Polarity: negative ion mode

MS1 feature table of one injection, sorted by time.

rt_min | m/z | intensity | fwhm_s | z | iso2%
1.46 | 774.550 | 7.6e4 | 18 | - | -
1.46 | 98.398 | 7.4e4 | 11 | - | -
1.46 | 913.588 | 6.6e4 | 12 | - | -
1.46 | 534.303 | 6.4e4 | 9 | 1 | -
1.46 | 911.572 | 5.7e4 | 17 | 1 | -
1.46 | 773.541 | 5.5e4 | 11 | - | -
1.46 | 909.557 | 4.6e4 | 11 | 1 | -
1.46 | 859.541 | 4.4e4 | 11 | - | -
1.48 | 654.306 | 5.4e5 | 11 | 1 | -
1.48 | 750.552 | 3.8e5 | 50 | 1 | 21
1.48 | 626.275 | 1.1e5 | 14 | 1 | -
1.48 | 312.291 | 9.9e4 | 11 | - | -
1.48 | 857.527 | 7.4e4 | 17 | 1 | -
1.48 | 282.281 | 6.0e4 | 17 | 1 | -
1.48 | 746.517 | 5.6e4 | 26 | - | -
1.48 | 328.287 | 3.8e4 | 14 | 1 | -
1.51 | 764.531 | 3.0e5 | 32 | 1 | -
1.51 | 722.518 | 2.6e5 | 33 | 1 | 17
1.51 | 742.544 | 2.1e5 | 50 | 1 | -
1.51 | 893.582 | 8.6e4 | 23 | - | -
1.51 | 738.514 | 7.2e4 | 33 | 1 | -
1.51 | 916.576 | 6.5e4 | 32 | 1 | -
1.51 | 850.617 | 5.7e4 | 55 | - | -
1.51 | 740.529 | 5.6e4 | 35 | 1 | -
1.51 | 834.592 | 5.2e4 | 47 | - | -
1.51 | 393.770 | 4.9e4 | 8 | 2 | -
1.51 | 915.565 | 4.1e4 | 17 | - | -
1.51 | 762.518 | 4.0e4 | 20 | - | -
1.53 | 339.201 | 1.1e5 | 18 | - | -
1.53 | 297.154 | 7.1e4 | 31 | 1 | -
1.53 | 847.599 | 4.6e5 | 47 | - | -
1.53 | 842.564 | 3.6e5 | 36 | - | -
1.53 | 871.599 | 2.7e5 | 36 | - | -
1.53 | 311.169 | 2.3e5 | 17 | 1 | 6
1.53 | 325.185 | 2.2e5 | 19 | 1 | -
1.53 | 866.564 | 1.2e5 | 27 | 1 | -
1.53 | 854.600 | 1.1e5 | 32 | - | -
1.53 | 716.529 | 8.6e4 | 50 | - | -
1.53 | 895.598 | 8.1e4 | 27 | - | -
1.53 | 298.944 | 8.1e4 | 11 | - | -
1.53 | 434.310 | 6.4e4 | 14 | - | -
1.53 | 265.149 | 5.2e4 | 18 | - | -
1.53 | 284.260 | 5.2e4 | 11 | 1 | -
1.53 | 807.601 | 5.1e4 | 50 | 1 | -
1.53 | 891.565 | 4.9e4 | 21 | - | -
1.53 | 313.079 | 4.8e4 | 16 | - | -
1.53 | 918.593 | 4.6e4 | 30 | 1 | -
1.53 | 253.218 | 4.2e4 | 30 | - | -
1.53 | 830.596 | 4.2e4 | 30 | 1 | -
1.55 | 699.502 | 5.7e4 | 33 | - | -
1.56 | 892.578 | 1.4e5 | 30 | - | -
1.56 | 828.582 | 1.3e5 | 36 | 1 | -
1.56 | 778.569 | 9.1e4 | 46 | - | -
1.56 | 874.625 | 6.9e4 | 49 | 1 | -
1.58 | 369.981 | 1.8e5 | 13 | 1 | 4
1.58 | 868.579 | 5.1e5 | 32 | 1 | -
1.58 | 870.594 | 5.0e5 | 38 | - | -
1.58 | 848.610 | 4.4e5 | 53 | 1 | -
1.58 | 844.579 | 2.7e5 | 35 | 1 | -
1.58 | 281.249 | 1.9e5 | 31 | 1 | 10
1.58 | 843.568 | 1.8e5 | 32 | - | -
1.58 | 872.608 | 1.6e5 | 36 | 1 | -
1.58 | 447.135 | 1.4e5 | 31 | 1 | -
1.58 | 806.598 | 1.3e5 | 49 | - | -
1.58 | 856.616 | 1.3e5 | 46 | 1 | 23
1.58 | 894.594 | 1.3e5 | 32 | - | -
1.58 | 896.609 | 9.9e4 | 32 | 1 | -
1.58 | 890.561 | 8.4e4 | 23 | - | -
1.58 | 806.562 | 7.1e4 | 33 | - | -
1.58 | 698.564 | 6.9e4 | 32 | 1 | -
1.58 | 804.583 | 6.5e4 | 36 | 1 | -
1.58 | 91.178 | 6.2e4 | 30 | - | -
1.58 | 388.157 | 5.9e4 | 17 | 1 | -
1.58 | 376.253 | 5.4e4 | 17 | - | -
1.58 | 673.487 | 5.4e4 | 31 | 1 | -
1.58 | 714.514 | 5.2e4 | 36 | - | -
1.58 | 94.069 | 4.6e4 | 11 | - | -
1.58 | 700.506 | 4.0e4 | 36 | - | -
1.58 | 671.468 | 3.8e4 | 35 | - | -
1.60 | 241.218 | 6.0e4 | 55 | - | -
1.61 | 818.562 | 4.6e5 | 36 | 1 | -
1.61 | 832.577 | 6.7e4 | 32 | 1 | -
1.61 | 790.532 | 6.6e4 | 27 | - | -
1.61 | 855.604 | 6.4e4 | 32 | - | -
1.61 | 779.573 | 5.2e4 | 32 | - | -
1.61 | 816.546 | 5.2e4 | 36 | - | -
1.61 | 832.613 | 4.6e4 | 44 | - | -
1.63 | 248.081 | 6.3e4 | 12 | 2 | -
1.63 | 437.242 | 4.4e4 | 19 | - | -
1.63 | 223.029 | 4.3e4 | 38 | - | -
1.63 | 256.237 | 3.4e5 | 28 | 1 | -
1.63 | 239.060 | 8.7e4 | 24 | - | -
1.63 | 860.617 | 8.3e4 | 49 | 1 | -
1.63 | 840.548 | 5.7e4 | 21 | - | -
1.63 | 616.475 | 4.0e4 | 30 | 1 | -
1.63 | 269.249 | 3.9e4 | 34 | - | -
1.66 | 763.568 | 3.2e5 | 43 | 1 | 15
1.66 | 269.140 | 2.1e5 | 29 | 1 | -
1.66 | 528.274 | 7.9e4 | 26 | 1 | -
1.66 | 826.566 | 5.6e4 | 36 | - | -
